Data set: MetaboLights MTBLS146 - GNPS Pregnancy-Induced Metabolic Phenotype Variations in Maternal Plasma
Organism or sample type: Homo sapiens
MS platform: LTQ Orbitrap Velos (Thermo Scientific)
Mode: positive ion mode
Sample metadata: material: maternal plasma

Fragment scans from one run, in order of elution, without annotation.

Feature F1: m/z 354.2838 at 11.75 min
(103.090, 100%)  (175.073, 88%)  (337.308, 23%)

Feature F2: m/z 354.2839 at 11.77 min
(103.106, 100%)  (175.142, 93%)  (337.323, 24%)

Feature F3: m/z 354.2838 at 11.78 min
(103.142, 100%)  (175.155, 87%)  (337.300, 27%)

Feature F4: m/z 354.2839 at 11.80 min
(103.100, 100%)  (175.096, 90%)  (337.326, 24%)

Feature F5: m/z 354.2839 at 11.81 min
(103.128, 100%)  (175.157, 87%)  (337.340, 23%)

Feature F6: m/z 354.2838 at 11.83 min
(103.119, 100%)  (175.106, 86%)  (337.209, 27%)

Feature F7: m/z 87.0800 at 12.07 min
(55.042, 100%)  (57.088, 14%)  (69.097, 12%)

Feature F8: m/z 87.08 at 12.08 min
(55.030, 100%)  (56.986, 12%)  (69.059, 11%)

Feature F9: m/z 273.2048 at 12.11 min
(129.102, 6%)  (143.062, 70%)  (161.072, 100%)
(215.186, 10%)  (216.192, 5%)  (227.146, 9%)
(228.161, 12%)  (229.197, 8%)  (230.166, 8%)
(241.137, 21%)

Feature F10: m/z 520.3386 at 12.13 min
(502.306, 56%)  (502.969, 100%)

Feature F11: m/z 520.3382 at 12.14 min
(502.485, 100%)  (503.182, 60%)

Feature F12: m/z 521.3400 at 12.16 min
(502.586, 100%)  (503.455, 60%)  (504.236, 6%)

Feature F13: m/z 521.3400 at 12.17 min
(503.488, 100%)  (504.308, 4%)

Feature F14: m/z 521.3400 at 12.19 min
(185.199, 5%)  (502.461, 98%)  (503.130, 100%)
(503.768, 59%)

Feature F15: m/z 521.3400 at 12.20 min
(502.653, 100%)  (503.595, 53%)

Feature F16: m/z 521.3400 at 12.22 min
(502.448, 100%)  (503.139, 86%)

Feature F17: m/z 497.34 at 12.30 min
(478.681, 100%)  (479.522, 58%)

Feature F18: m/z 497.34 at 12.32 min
(478.678, 100%)  (479.450, 43%)

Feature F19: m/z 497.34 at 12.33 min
(184.119, 100%)  (185.114, 9%)  (479.396, 97%)

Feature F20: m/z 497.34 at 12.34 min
(184.087, 46%)  (185.100, 5%)  (478.437, 100%)
(479.375, 71%)

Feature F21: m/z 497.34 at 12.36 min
(184.094, 100%)  (185.074, 8%)  (479.496, 92%)

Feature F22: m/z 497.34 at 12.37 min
(184.086, 47%)  (185.058, 5%)  (478.376, 100%)
(479.338, 72%)

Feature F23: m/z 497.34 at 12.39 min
(184.139, 33%)  (478.681, 100%)  (479.411, 29%)

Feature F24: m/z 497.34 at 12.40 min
(184.086, 25%)  (478.572, 100%)  (479.360, 28%)

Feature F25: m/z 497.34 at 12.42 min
(184.115, 100%)  (185.080, 7%)  (479.410, 82%)

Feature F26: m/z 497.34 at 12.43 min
(184.054, 24%)  (478.535, 100%)  (479.326, 31%)

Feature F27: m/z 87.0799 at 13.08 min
(55.021, 100%)  (57.037, 12%)  (69.126, 11%)

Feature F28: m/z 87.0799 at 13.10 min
(55.023, 100%)  (57.062, 13%)  (69.139, 13%)

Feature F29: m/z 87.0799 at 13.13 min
(55.011, 100%)  (56.972, 16%)  (69.047, 10%)

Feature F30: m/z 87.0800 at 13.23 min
(55.026, 100%)  (57.046, 15%)  (69.069, 12%)
